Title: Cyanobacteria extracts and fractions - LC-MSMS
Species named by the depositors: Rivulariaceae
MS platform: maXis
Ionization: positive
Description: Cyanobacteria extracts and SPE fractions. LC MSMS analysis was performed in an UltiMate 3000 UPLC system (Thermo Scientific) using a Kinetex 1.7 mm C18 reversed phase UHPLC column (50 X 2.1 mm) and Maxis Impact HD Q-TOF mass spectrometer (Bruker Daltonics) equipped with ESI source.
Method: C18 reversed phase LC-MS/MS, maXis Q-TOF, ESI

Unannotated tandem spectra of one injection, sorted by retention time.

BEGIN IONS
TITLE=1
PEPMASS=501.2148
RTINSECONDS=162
72.0489 45
142.0638 40
150.0692 928
151.0734 110
264.1231 49
267.0929 103
280.1022 66
289.1066 71
308.1158 527
309.1190 127
310.1207 41
318.1167 98
331.1262 59
337.1115 42
338.0953 121
340.1339 139
354.1307 71
363.1328 84
369.6511 42
380.1534 47
407.1624 42
420.1457 56
420.6620 51
421.1358 87
433.6722 45
442.6736 155
443.1759 59
451.6825 57
470.1897 52
470.6917 37
477.1783 62
479.2000 89
479.7021 72
492.2118 152
492.7121 125
501.2144 999
END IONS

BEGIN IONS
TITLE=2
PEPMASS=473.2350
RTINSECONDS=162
74.0293 39
113.0477 40
114.0655 168
120.0564 83
142.0630 234
143.0685 55
150.0692 999
151.0719 86
158.0758 77
167.0611 111
170.0762 656
171.0803 73
179.0620 86
187.1037 64
198.0766 43
215.1011 243
224.0869 171
225.1069 57
229.1030 42
243.0992 91
250.1061 112
266.1396 41
268.1168 474
269.1207 132
278.1012 39
295.1526 139
298.1428 144
326.1511 76
361.6898 73
362.1906 53
370.6891 89
371.1941 69
391.1911 176
409.2027 167
410.2042 56
438.2144 49
END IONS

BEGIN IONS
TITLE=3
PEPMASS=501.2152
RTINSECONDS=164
114.0633 56
120.0557 96
150.0696 999
151.0719 129
224.0675 55
258.0868 89
267.0916 62
280.0957 106
308.1172 637
309.1163 100
318.1183 107
332.1124 61
337.1106 67
338.0946 70
340.1323 164
345.1265 68
354.1302 92
363.1379 55
377.1446 74
380.1465 60
389.6511 58
420.6620 108
421.1479 80
433.6676 57
442.6788 102
443.1719 77
451.6787 98
470.1921 67
477.1733 87
478.2158 62
479.2003 105
479.7030 79
492.2104 145
492.7106 166
493.2054 66
501.2131 928
END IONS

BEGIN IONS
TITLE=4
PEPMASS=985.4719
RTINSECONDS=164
420.1921 30
435.2211 40
589.1364 27
622.0452 28
644.0066 40
941.4518 26
967.4611 32
981.5296 95
982.5297 150
983.5331 46
985.4716 999
END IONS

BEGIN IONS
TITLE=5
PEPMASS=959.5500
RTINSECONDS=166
142.0646 44
150.0694 524
151.0727 51
181.1143 59
209.1109 88
215.0998 28
243.0977 50
291.1564 24
295.1514 106
308.1488 238
309.1541 40
326.1600 273
327.1643 80
328.1650 23
339.1816 148
340.1956 41
341.1972 76
357.1998 21
386.2001 999
387.2034 237
388.1991 23
409.2073 30
420.1871 100
421.1851 31
439.2511 316
440.2594 68
620.3394 26
644.0118 269
645.0088 58
705.4184 31
733.4163 68
734.4292 26
800.4518 32
846.4641 34
941.5392 45
945.4774 35
END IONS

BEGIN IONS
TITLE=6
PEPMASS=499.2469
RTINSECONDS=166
114.1000 91
149.0594 62
150.0690 906
181.0632 53
230.1388 57
274.1295 364
282.1196 114
295.1210 61
300.9044 59
306.0693 52
308.1173 148
309.1186 99
316.1558 52
317.1132 52
318.1291 57
338.1636 87
338.6593 103
340.1311 75
358.8696 55
361.1639 127
369.1676 101
371.1657 66
409.6841 94
410.1837 59
431.7010 55
440.7052 103
441.2017 53
468.2237 55
469.2130 56
477.2303 73
477.7348 117
485.2462 72
490.2454 200
490.7423 157
492.2038 62
499.2451 999
END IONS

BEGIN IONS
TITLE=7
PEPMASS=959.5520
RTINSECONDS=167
150.0708 340
167.0607 42
187.0989 50
209.1091 123
215.1015 87
243.1113 68
244.0930 43
268.1133 67
295.1505 95
308.1451 130
309.1571 59
313.1659 43
326.1608 204
339.1842 649
340.1897 45
341.1973 225
342.2056 78
343.2175 88
357.1971 72
386.1994 897
387.2013 209
411.2522 46
420.1840 297
421.1921 66
439.2493 232
440.2558 42
576.3037 55
622.0217 45
644.0084 999
645.0143 192
734.4232 56
941.5445 43
945.4751 43
946.4930 45
959.5402 48
END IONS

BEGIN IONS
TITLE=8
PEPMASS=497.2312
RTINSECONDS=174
140.0824 67
150.0692 486
151.0724 60
168.0821 79
230.1397 33
274.1313 407
275.1355 64
293.1095 44
302.1131 54
314.1302 25
327.1445 42
336.1487 149
336.6511 74
350.1478 51
356.6642 35
359.1527 132
359.6537 73
363.6592 25
365.6649 35
416.6815 51
429.1464 31
438.6913 71
439.1906 35
446.1663 27
447.1548 47
447.6924 41
448.1939 47
475.2173 64
475.7218 57
476.2163 27
479.7204 30
488.2252 162
488.7271 106
489.2297 45
490.2350 26
497.2301 999
END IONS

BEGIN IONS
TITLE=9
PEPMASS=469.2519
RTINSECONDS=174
70.0335 149
136.0882 445
137.0919 70
140.0842 744
141.0861 99
150.0690 999
151.0710 76
167.0600 69
168.0813 651
169.0854 68
179.0617 72
181.1141 194
186.1304 124
209.1106 96
224.0893 155
241.1420 53
251.1279 141
264.1571 114
268.1170 276
269.1338 137
274.1302 52
295.1542 133
302.1615 55
331.6862 77
332.1852 52
334.1662 88
336.1598 108
352.7144 111
353.2128 67
357.7019 185
358.2078 108
366.7098 64
386.1976 74
417.2049 232
418.2074 122
435.2191 188
END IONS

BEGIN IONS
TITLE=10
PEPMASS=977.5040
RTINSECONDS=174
339.1883 8
355.1775 8
357.2060 5
497.2314 56
497.7320 29
498.2320 13
498.7321 5
506.2371 8
506.7398 6
644.0150 6
933.4747 12
959.4935 10
974.4845 5
977.5020 999
END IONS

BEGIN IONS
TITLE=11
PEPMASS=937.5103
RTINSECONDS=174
86.0679 25
140.0850 38
150.0687 189
168.0810 213
169.0810 22
181.1147 198
209.1117 435
210.1146 40
223.1316 20
264.1515 26
265.1599 32
269.1358 157
270.1429 30
274.1301 22
292.1539 61
293.1588 29
295.1531 84
296.1552 32
334.1587 28
386.2005 999
387.2036 244
388.2137 26
417.2103 126
418.2151 53
435.2201 172
436.2232 73
469.2404 119
599.3216 25
622.0389 24
729.3831 71
838.4330 30
919.4919 50
937.5065 187
END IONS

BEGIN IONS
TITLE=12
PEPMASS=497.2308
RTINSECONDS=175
140.0840 61
150.0693 548
151.0733 59
168.0800 55
274.1309 350
275.1370 51
280.1009 47
293.1108 34
302.1170 51
305.1251 25
314.1292 28
327.1434 41
328.1325 26
336.1477 125
337.1364 33
350.1435 54
359.1532 149
359.6541 39
363.1450 34
364.1136 42
416.6795 36
429.1423 36
429.6840 32
430.1838 31
438.6898 102
439.1922 63
447.1496 55
447.6955 37
466.2088 32
475.2153 97
475.7186 47
488.2233 117
488.7259 94
489.2260 28
497.2295 999
END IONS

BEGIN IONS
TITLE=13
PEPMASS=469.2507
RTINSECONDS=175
70.0337 121
136.0885 493
140.0836 961
140.1195 77
150.0691 999
151.0715 183
167.0605 112
168.0816 729
169.0834 110
181.1136 227
182.1185 82
186.1322 127
195.0551 58
209.1095 100
224.0858 169
250.1065 72
251.1237 90
264.1564 56
268.1166 322
269.1313 197
274.1354 99
286.1271 56
295.1546 95
334.1663 95
352.7163 118
353.2147 67
357.7012 173
358.2078 67
366.7113 119
380.1851 104
385.2029 68
391.1929 57
417.2061 335
418.2034 85
435.2239 108
466.2617 61
END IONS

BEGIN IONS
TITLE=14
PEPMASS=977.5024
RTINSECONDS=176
140.0851 5
150.0690 16
215.1015 6
308.1460 6
312.1429 6
327.1656 6
355.1832 5
356.1884 8
357.1924 11
409.1901 6
420.1856 33
441.7945 6
497.2320 29
497.7320 21
498.7405 5
622.0347 8
644.0016 9
740.7098 5
802.3594 6
933.4708 13
959.4984 12
961.4930 10
976.0012 5
977.5013 999
END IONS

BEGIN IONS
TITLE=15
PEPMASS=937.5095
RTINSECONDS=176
140.0840 98
150.0690 291
153.1183 45
168.0809 66
181.1143 270
182.1142 65
209.1110 398
210.1141 75
269.1344 136
270.1405 60
274.1307 87
292.1554 54
295.1575 53
334.1728 65
339.1901 51
386.1999 999
387.2066 256
388.2029 80
417.2089 153
418.2098 57
435.2156 134
436.2232 72
459.2295 46
469.2376 129
470.2441 41
497.2312 47
537.1770 41
622.0370 50
644.0137 68
701.7836 38
934.4959 41
935.4650 50
937.5116 141
END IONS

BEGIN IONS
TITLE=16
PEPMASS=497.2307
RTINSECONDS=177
120.0552 140
140.0822 121
142.0642 121
150.0689 999
151.0715 132
167.0600 174
170.0753 52
185.0717 79
215.1031 201
216.1056 42
225.1057 44
243.0974 55
268.1167 63
269.1301 42
274.1293 283
295.1502 64
298.1654 76
302.1169 104
308.1144 45
308.1482 321
309.1526 74
326.1599 62
336.1492 144
350.1452 42
377.2121 55
397.2106 46
406.1887 50
417.2036 69
420.1815 154
438.6872 81
447.1503 73
447.6939 45
475.2121 70
488.2223 131
488.7218 76
497.2328 406
END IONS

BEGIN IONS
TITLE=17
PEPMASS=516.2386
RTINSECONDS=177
150.0690 632
151.0717 72
282.1147 40
295.1267 37
304.1304 35
308.1170 373
309.1209 121
333.1453 94
353.1413 44
353.6508 58
355.1549 55
355.6581 55
376.1407 48
382.6617 43
395.1735 51
435.6893 60
436.1856 50
448.6932 62
455.6839 31
457.6990 105
466.6993 40
467.2053 38
485.2277 48
485.7238 34
486.2238 47
493.2344 44
494.2236 97
494.7286 49
498.7322 32
505.7223 86
507.2329 245
507.7357 125
508.2343 46
514.2250 287
514.7236 200
516.2407 999
END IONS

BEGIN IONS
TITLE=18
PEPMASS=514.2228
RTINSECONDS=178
140.0840 92
150.0692 651
151.0726 81
168.0822 64
271.0973 42
280.1022 50
293.1100 48
294.1082 29
302.1138 36
308.1168 372
309.1208 86
331.1265 56
345.1243 36
353.1401 143
364.1075 29
367.1378 70
376.1452 77
429.1420 31
433.6673 50
442.6758 30
446.6787 49
447.1532 59
455.6807 126
456.1839 88
464.6866 67
465.1886 52
483.2015 34
492.2098 105
492.7115 75
503.1872 58
505.2172 197
505.7200 157
506.2243 42
507.2285 42
512.2554 32
514.2225 999
END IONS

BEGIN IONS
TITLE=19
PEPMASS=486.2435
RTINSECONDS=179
70.0343 92
120.0555 91
140.0840 850
141.0872 101
150.0695 999
151.0724 171
167.0609 100
168.0816 543
169.0835 72
170.0763 543
171.0784 65
174.1077 54
187.1031 99
215.1011 201
220.1164 145
224.0872 169
243.0983 107
251.1252 80
268.1152 329
269.1349 155
295.1536 185
296.1562 68
298.1442 156
302.1584 73
308.1174 69
326.1414 55
334.1666 57
369.7047 71
374.6967 203
375.1982 154
383.7017 154
384.2014 58
417.2073 343
418.2108 64
435.2176 145
482.2357 71
END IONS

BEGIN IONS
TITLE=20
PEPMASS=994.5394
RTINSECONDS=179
120.0557 59
140.0839 84
150.0693 412
151.0729 111
168.0815 245
169.0848 64
187.1039 84
215.1005 235
216.1042 97
243.0979 580
244.1011 249
269.1361 155
270.1391 83
295.1532 105
296.1571 51
308.1504 60
326.1508 66
327.1449 44
334.1677 43
417.2071 113
418.2099 123
420.1859 999
421.1889 917
422.1910 272
435.2180 244
436.2217 234
437.2245 62
439.2503 56
503.2271 78
504.2292 121
514.2240 50
730.3873 76
731.3915 53
972.4964 319
973.4976 309
974.5027 114
END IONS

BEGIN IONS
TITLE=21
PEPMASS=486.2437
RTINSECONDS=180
70.0336 158
120.0553 92
140.0839 940
141.0875 92
150.0692 999
151.0713 112
158.0755 56
167.0611 94
168.0812 706
169.0846 79
170.0762 556
171.0805 73
179.0619 57
187.1045 83
196.0906 66
215.1012 159
220.1168 121
223.1282 66
224.0867 167
243.0984 99
251.1246 76
268.1161 407
269.1361 171
270.1429 62
278.0995 54
295.1527 193
298.1430 126
334.1654 62
369.7026 65
374.6973 190
375.1987 119
383.7031 130
385.2009 58
417.2067 278
418.2114 74
435.2180 144
END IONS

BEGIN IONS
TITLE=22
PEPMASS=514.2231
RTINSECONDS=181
140.0837 85
150.0693 638
151.0724 68
168.0816 72
271.0965 30
280.1027 36
293.1086 50
302.1137 41
308.1171 369
309.1203 81
331.1262 47
344.1353 44
345.1237 31
353.1418 101
363.1290 29
364.1102 32
367.1394 68
376.1448 82
382.1207 31
402.6606 28
429.1388 32
433.6697 52
434.1727 29
446.6762 41
447.1537 43
455.6812 114
456.1829 80
464.6884 59
465.1879 28
483.2032 40
492.2092 102
492.7110 73
503.1898 57
505.2170 168
505.7178 111
514.2230 999
END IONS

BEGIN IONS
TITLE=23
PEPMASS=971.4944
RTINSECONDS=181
120.0554 61
140.0836 92
150.0693 318
158.0743 26
168.0814 220
187.1042 104
215.1012 281
223.1288 21
241.1411 30
243.0979 553
244.1014 92
251.1293 21
269.1360 151
295.1543 110
298.1449 39
308.1180 44
326.1418 71
327.1449 27
334.1662 40
352.1776 25
417.2068 154
418.2106 34
420.1859 999
421.1888 293
422.1915 41
435.2173 299
436.2185 73
503.2269 92
504.2307 25
514.2250 21
703.3571 23
729.3902 56
730.3821 21
953.4858 20
968.4623 29
971.4940 187
END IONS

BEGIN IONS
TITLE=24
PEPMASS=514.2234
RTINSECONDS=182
120.0554 39
140.0829 79
150.0691 742
151.0724 77
168.0815 51
198.0508 69
200.0476 44
271.0955 50
280.1031 54
293.1093 50
302.1155 52
308.1177 426
309.1212 80
322.1207 43
331.1258 39
344.1344 42
353.1386 131
367.1392 76
376.1444 83
429.1425 37
433.6721 46
434.1692 42
446.6776 48
447.1519 64
455.6809 118
456.1833 73
464.6867 63
465.1872 41
483.2056 37
492.2099 106
492.7108 69
503.1923 79
505.2182 173
505.7185 112
506.2210 40
514.2228 999
END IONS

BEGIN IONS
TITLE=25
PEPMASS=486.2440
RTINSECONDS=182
70.0334 109
120.0572 69
140.0840 999
141.0867 97
150.0692 899
151.0732 87
158.0744 71
167.0611 69
168.0816 498
169.0815 78
170.0763 506
171.0806 98
185.0782 51
187.1032 89
215.1010 217
220.1174 69
223.1261 51
224.0876 145
229.1036 56
243.0975 82
251.1254 77
268.1165 311
269.1342 179
278.1009 73
295.1532 235
298.1422 92
302.1580 56
326.1360 51
336.1584 55
348.6801 50
369.7044 81
374.6967 182
375.1999 115
417.2059 248
418.2088 51
435.2195 146
END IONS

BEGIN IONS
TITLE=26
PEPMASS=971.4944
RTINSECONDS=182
120.0562 69
140.0835 43
150.0696 343
168.0803 168
187.1058 93
209.1141 43
215.1029 164
243.0991 440
244.0986 62
268.1171 63
269.1340 78
295.1535 63
306.1343 191
308.1200 64
308.1516 70
309.1654 41
326.1386 73
334.1655 53
386.1981 147
409.1944 41
417.2139 87
419.2276 119
420.1855 999
421.1883 228
435.2177 199
436.2225 68
439.2518 83
491.2578 44
499.2434 39
499.7439 41
503.2234 64
955.5006 38
956.4972 43
959.4874 61
968.4573 43
971.4936 144
END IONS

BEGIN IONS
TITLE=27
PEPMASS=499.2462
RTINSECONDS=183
114.0654 31
142.0635 32
150.0691 567
151.0714 68
230.1380 49
273.1104 42
274.1309 460
275.1350 80
282.1185 45
295.1251 35
304.1309 49
316.1506 49
337.1107 45
338.1641 79
338.6644 31
352.1614 29
361.1676 51
361.6690 27
378.1769 41
378.6791 24
418.6917 74
419.1934 54
419.6978 25
431.7002 25
440.7060 79
441.2072 34
450.2022 49
451.1859 30
468.2256 59
468.7305 43
477.2329 140
477.7321 76
490.2396 142
490.7416 98
491.2428 43
499.2456 999
END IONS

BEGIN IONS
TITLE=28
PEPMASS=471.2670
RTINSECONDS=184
86.0678 82
114.0653 266
136.0887 669
137.0923 70
142.0633 532
150.0691 999
151.0726 111
153.1173 87
167.0610 89
181.1146 274
185.0722 136
186.1295 68
197.1115 55
209.1111 184
225.1076 61
226.1392 174
254.1356 135
274.1307 57
277.1773 60
280.1537 62
294.2054 103
295.1544 206
298.1653 172
308.1489 397
309.1535 65
326.1609 199
354.7263 91
359.7198 194
360.2218 110
366.2054 67
368.7247 84
369.2276 75
386.2004 55
410.2356 79
434.2710 94
439.2519 94
END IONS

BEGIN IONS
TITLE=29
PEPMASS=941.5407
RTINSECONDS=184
86.0655 42
142.0630 68
150.0693 166
153.1138 54
181.1131 189
209.1118 414
210.1138 76
274.1275 98
277.1773 83
282.1336 41
295.1526 139
308.1506 333
309.1505 83
322.2013 41
326.1609 548
327.1660 68
386.1996 999
387.2049 234
388.2068 46
393.2424 38
421.2444 40
439.2503 316
440.2552 72
457.2611 44
499.2899 104
500.2908 38
620.3268 49
629.3651 42
647.3766 39
699.4062 58
733.4126 39
800.4573 140
801.4598 60
913.5490 39
923.5295 52
941.5395 123
END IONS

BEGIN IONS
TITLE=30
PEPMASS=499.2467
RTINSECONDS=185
114.0653 131
136.0865 114
142.0627 186
150.0692 744
151.0713 93
167.0602 49
170.0759 95
184.0330 76
224.0855 82
227.9896 56
229.9839 167
230.1384 56
264.1594 50
268.1146 91
274.1299 432
275.1352 99
282.1244 53
295.1250 56
304.1308 49
316.1484 61
338.1649 95
338.6670 52
358.6753 49
418.6974 65
419.1923 58
432.1939 52
440.7020 67
450.1940 67
468.2248 75
468.7347 73
477.2335 140
477.7340 76
481.2342 52
490.2406 158
490.7447 116
499.2477 999
END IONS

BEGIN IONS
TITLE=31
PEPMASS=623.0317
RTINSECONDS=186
289.9319 56
331.9440 100
333.9402 36
351.9508 68
373.9557 36
393.9639 176
395.9597 39
413.9700 104
415.9664 116
455.9830 155
457.9791 56
475.9908 172
477.9856 310
478.9862 47
540.0043 834
541.0056 104
558.0148 284
623.0320 999
END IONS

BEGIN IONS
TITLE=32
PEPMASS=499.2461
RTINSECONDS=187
136.0869 81
136.9498 38
140.0860 38
142.0638 106
150.0694 830
151.0717 49
168.0833 45
221.0828 52
229.9838 121
230.1371 57
243.0948 40
251.1216 52
273.1116 58
274.1304 348
275.1344 104
304.1362 38
338.1636 73
338.6657 89
339.1629 73
352.1603 82
352.9181 49
361.1694 72
373.1296 43
397.6969 43
418.6902 92
419.1943 82
427.6991 52
440.7056 48
471.1244 104
477.2314 146
477.7341 78
481.2388 58
490.2355 129
490.7387 61
496.7084 40
499.2457 999
END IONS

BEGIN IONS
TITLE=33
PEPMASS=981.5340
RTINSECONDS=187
150.0682 66
151.0724 16
215.1022 38
243.0986 87
244.0997 19
268.1169 36
295.1439 11
298.1438 20
309.1671 18
326.1401 12
352.1952 13
386.1982 47
387.1987 12
417.2057 20
420.1889 138
421.1883 76
422.1927 20
423.2127 16
424.2223 29
459.2257 13
465.2697 20
488.2305 34
650.3553 11
746.1299 12
820.4155 17
821.4343 11
882.4457 14
937.5088 25
960.5003 34
961.4651 42
962.4543 13
963.4650 15
964.5107 15
977.4643 12
979.4919 41
981.5342 999
END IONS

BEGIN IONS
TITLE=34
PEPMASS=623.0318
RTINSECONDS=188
289.9304 46
331.9443 93
351.9517 63
353.9466 34
393.9624 161
413.9699 104
415.9672 88
455.9839 158
457.9797 50
475.9902 159
477.9853 301
478.9838 35
540.0043 765
541.0059 92
558.0155 233
623.0314 999
END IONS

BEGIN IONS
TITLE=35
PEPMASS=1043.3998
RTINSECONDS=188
120.0556 86
167.0608 56
187.1034 141
215.1011 428
216.1050 60
227.9863 249
229.9842 254
243.0979 882
244.1013 167
268.1158 305
269.1182 51
298.1434 48
308.1503 55
326.1395 129
373.0677 73
375.0657 78
391.1899 137
392.1950 34
409.2021 465
410.2044 83
498.0992 999
499.1024 285
500.0972 983
501.1004 228
502.1042 36
581.1379 102
583.1356 96
781.2781 48
783.2761 39
882.3065 64
884.3056 78
1023.3900 229
1024.3915 141
1025.3879 273
1026.3911 144
1027.3925 49
END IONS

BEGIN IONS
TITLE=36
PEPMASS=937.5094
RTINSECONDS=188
140.0842 127
150.0698 155
153.1158 30
168.0819 218
169.0859 24
181.0789 32
181.1143 119
209.1113 386
210.1134 43
251.1246 723
252.1281 116
264.1559 34
274.1291 53
292.1534 66
295.1526 75
334.1655 76
352.1754 30
386.2000 999
387.2031 217
388.2079 44
417.2077 355
418.2096 95
419.2142 20
469.2410 200
470.2450 62
503.2828 23
625.3375 46
651.3484 22
669.3591 29
711.3732 33
820.4299 33
821.4344 20
919.5004 270
920.5018 135
921.5005 37
END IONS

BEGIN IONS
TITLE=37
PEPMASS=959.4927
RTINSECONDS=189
150.0691 47
151.0738 11
167.0594 17
181.1141 30
209.1110 57
274.1273 13
290.1393 14
295.1533 22
308.1504 66
309.1545 13
322.2055 12
326.1613 80
327.1675 13
339.1837 31
341.2051 13
350.1989 13
386.2005 179
387.2052 55
420.1880 20
421.1909 10
439.2502 102
440.2512 34
488.2341 12
499.2897 15
503.2842 16
626.3345 11
644.0142 39
681.3961 11
683.3375 11
699.4025 10
800.4586 23
801.4612 16
842.4163 21
941.5325 31
942.5471 27
959.4913 999
END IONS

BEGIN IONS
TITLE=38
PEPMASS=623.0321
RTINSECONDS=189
287.9362 35
289.9322 49
331.9439 97
333.9393 40
351.9519 57
353.9478 48
393.9641 180
413.9715 127
415.9658 115
455.9831 151
457.9792 49
475.9899 182
477.9854 312
478.9825 36
540.0042 811
541.0054 97
558.0153 266
559.0177 36
623.0318 999
END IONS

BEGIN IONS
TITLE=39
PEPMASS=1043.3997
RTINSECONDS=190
120.0549 125
187.1039 170
215.1020 360
216.1040 77
227.9862 212
229.9841 155
243.0982 900
244.1012 186
250.1035 45
268.1146 350
269.1168 54
298.1422 61
326.1405 147
373.0654 79
375.0644 47
388.0320 44
391.1889 107
409.2029 460
410.2024 116
421.1848 44
498.0980 991
499.1021 239
500.0966 999
501.0985 242
581.1385 76
583.1362 113
783.2734 45
882.3133 62
883.3075 40
884.3085 42
1023.3875 222
1024.3960 106
1025.3888 254
1026.3920 162
1027.3929 49
1041.5464 63
END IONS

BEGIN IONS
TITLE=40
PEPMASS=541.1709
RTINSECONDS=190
142.0647 68
150.0691 652
151.0714 58
158.0977 64
170.0997 64
227.9866 264
229.9841 252
295.1570 57
308.1167 206
309.1226 92
340.1296 143
354.1364 58
377.1555 74
386.0305 83
387.0323 54
388.0345 116
420.1859 65
423.1501 48
457.6992 57
477.1723 66
479.1924 60
479.7126 75
480.7141 56
515.1905 59
516.2425 82
516.7408 59
517.2071 126
529.2489 131
529.7495 80
531.1670 89
531.6707 71
532.1657 106
538.2526 999
538.7546 606
539.2566 350
541.1708 324
END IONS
